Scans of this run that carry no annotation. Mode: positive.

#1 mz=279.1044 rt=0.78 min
{"data": [[81.0301, 7.9], [99.0036, 23.4], [134.0580, 6.7], [137.1388, 5.5], [173.0428, 100.0], [237.1568, 6.6], [255.9183, 6.0], [262.9940, 5.6], [263.0937, 6.5], [279.1059, 22.1]]}

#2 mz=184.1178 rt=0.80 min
{"data": [[75.0458, 34.9], [92.0666, 12.6], [96.0509, 14.2], [105.0343, 14.4], [109.0645, 17.8], [125.0597, 20.7], [133.0867, 100.0], [149.1333, 14.8], [155.0912, 17.4], [167.1032, 13.4]]}

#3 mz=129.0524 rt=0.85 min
{"data": [[100.0743, 13.8], [101.0642, 5.7], [110.0600, 13.5], [111.0784, 13.5], [113.0545, 4.9], [129.0524, 100.0]]}

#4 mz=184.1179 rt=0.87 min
{"data": [[84.9542, 21.2], [125.0380, 11.4], [133.0864, 100.0], [147.1126, 9.5], [153.0191, 9.6], [153.0534, 10.4], [166.0880, 11.4], [166.1198, 8.8], [167.1083, 16.8], [184.1185, 46.1]]}

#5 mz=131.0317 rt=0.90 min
{"data": [[84.9608, 15.1], [116.0659, 22.7], [131.0318, 100.0]]}

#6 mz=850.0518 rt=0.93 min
{"data": [[232.9173, 7.8], [234.9635, 6.1], [248.9092, 7.4], [359.9441, 8.6], [431.9580, 6.2], [475.0225, 6.2], [675.9859, 17.8], [807.9994, 100.0], [808.9865, 11.5], [850.0501, 45.5]]}

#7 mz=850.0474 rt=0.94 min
{"data": [[226.0391, 6.5], [229.9240, 6.8], [431.9329, 6.1], [583.9710, 12.8], [655.9703, 7.0], [675.9838, 12.3], [676.9714, 9.5], [807.9981, 100.0], [809.0006, 20.6], [810.0154, 14.8]]}

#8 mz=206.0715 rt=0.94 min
{"data": [[99.0056, 100.0], [157.0434, 17.6], [175.0213, 45.5], [177.0428, 15.1], [187.1509, 23.9], [190.0511, 11.8]]}

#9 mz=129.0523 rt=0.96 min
{"data": [[84.0815, 24.7], [111.0799, 5.7], [112.9891, 19.7], [129.0511, 100.0]]}

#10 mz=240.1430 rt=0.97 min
{"data": [[95.0824, 21.5], [99.0749, 16.7], [131.0336, 100.0], [135.1104, 15.1], [163.0676, 3.3], [179.1474, 30.0], [189.1261, 9.1], [195.1233, 21.8], [223.2037, 17.3]]}

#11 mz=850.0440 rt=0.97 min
{"data": [[228.9091, 5.7], [248.9186, 7.7], [317.9353, 8.0], [370.1225, 4.9], [411.9542, 6.4], [574.0073, 5.0], [675.9846, 14.5], [807.9986, 100.0], [809.0051, 18.5], [850.0408, 43.3]]}

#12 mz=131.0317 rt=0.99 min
{"data": [[84.9576, 5.5], [86.0723, 7.8], [86.0990, 14.1], [95.0843, 6.6], [112.9875, 6.3], [131.0308, 100.0]]}

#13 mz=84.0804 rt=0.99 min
{"data": [[84.0444, 66.3], [84.0796, 100.0]]}

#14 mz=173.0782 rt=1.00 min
{"data": [[91.0231, 28.3], [99.0762, 12.8], [121.1015, 23.0], [131.0161, 13.5], [155.0699, 19.7], [155.1125, 32.0], [157.1228, 12.1], [173.0774, 100.0]]}

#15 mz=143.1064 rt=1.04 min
{"data": [[125.0985, 52.1], [126.0570, 8.5], [143.1046, 100.0]]}

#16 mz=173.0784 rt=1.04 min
{"data": [[96.0472, 10.8], [102.9941, 14.0], [113.0602, 18.8], [143.9993, 5.1], [157.1172, 10.5], [173.0751, 100.0]]}

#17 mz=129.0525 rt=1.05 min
{"data": [[102.0901, 15.0], [111.0815, 21.8], [112.0437, 11.3], [129.0514, 100.0]]}

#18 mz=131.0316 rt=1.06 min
{"data": [[75.0426, 22.1], [112.0878, 33.7], [113.0583, 39.5], [131.0277, 100.0]]}

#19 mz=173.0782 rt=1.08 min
{"data": [[99.0062, 10.3], [100.0735, 9.7], [128.9432, 6.2], [132.0027, 8.3], [156.1112, 15.1], [157.0905, 6.6], [173.0806, 100.0]]}

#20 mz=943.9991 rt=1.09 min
{"data": [[133.9822, 13.4], [494.0255, 7.9], [727.7181, 8.8], [743.1865, 7.9], [744.7622, 15.0], [806.9205, 8.5], [809.0264, 10.2], [864.8394, 7.9], [869.8309, 5.5], [943.9874, 100.0]]}

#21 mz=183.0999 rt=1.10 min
{"data": [[97.1031, 21.2], [105.0341, 19.4], [123.0460, 17.9], [133.0811, 16.6], [141.0922, 13.8], [141.9636, 16.1], [159.9699, 36.8], [165.0047, 14.1], [165.0891, 16.4], [183.0986, 100.0]]}

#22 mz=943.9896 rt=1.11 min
{"data": [[177.0192, 11.3], [319.2670, 7.2], [502.1785, 5.4], [653.0068, 7.8], [697.8763, 3.2], [741.0147, 5.9], [925.2893, 3.7], [943.9977, 100.0]]}

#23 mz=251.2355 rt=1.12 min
{"data": [[101.0576, 68.2], [171.1400, 59.4], [177.0044, 61.6], [179.0669, 67.0], [197.0790, 49.5], [199.0971, 73.7], [210.0882, 69.2], [233.1280, 58.3], [234.1995, 61.6], [235.1566, 100.0]]}

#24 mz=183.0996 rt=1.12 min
{"data": [[75.0447, 11.2], [107.0832, 13.0], [113.9665, 10.5], [119.0728, 11.8], [123.0401, 13.4], [125.0937, 14.6], [133.0811, 13.4], [165.0916, 16.4], [165.1095, 25.3], [183.0983, 100.0]]}

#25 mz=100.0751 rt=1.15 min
{"data": [[99.0764, 10.4], [100.0404, 3.2], [100.0752, 100.0], [100.1143, 11.2]]}

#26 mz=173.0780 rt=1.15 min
{"data": [[99.0802, 18.2], [100.0773, 10.0], [137.1003, 25.1], [157.0873, 21.6], [173.0775, 100.0]]}

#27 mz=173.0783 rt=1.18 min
{"data": [[90.0656, 19.1], [95.0836, 20.0], [109.0967, 20.0], [116.0343, 15.4], [127.0741, 17.1], [131.0316, 21.7], [155.1010, 15.7], [157.0480, 14.0], [173.0780, 100.0]]}

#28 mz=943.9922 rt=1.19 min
{"data": [[133.9853, 64.0], [197.0820, 57.4], [255.1200, 58.7], [363.4216, 25.3], [366.3987, 26.7], [452.9799, 96.1], [505.1623, 100.0], [701.0038, 57.4], [815.0334, 41.4], [817.0403, 44.0]]}

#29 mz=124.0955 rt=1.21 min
{"data": [[95.0618, 21.1], [107.0690, 100.0], [107.0868, 16.4], [124.0927, 74.7]]}

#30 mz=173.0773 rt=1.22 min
{"data": [[75.0471, 8.5], [98.9723, 11.4], [99.0442, 11.4], [127.1082, 9.4], [144.0792, 9.5], [156.1100, 7.7], [158.0120, 8.6], [173.0762, 100.0]]}

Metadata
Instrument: maXis
Study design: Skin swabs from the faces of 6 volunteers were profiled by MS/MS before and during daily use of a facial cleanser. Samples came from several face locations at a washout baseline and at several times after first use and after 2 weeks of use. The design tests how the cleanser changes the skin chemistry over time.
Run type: blank
Dataset: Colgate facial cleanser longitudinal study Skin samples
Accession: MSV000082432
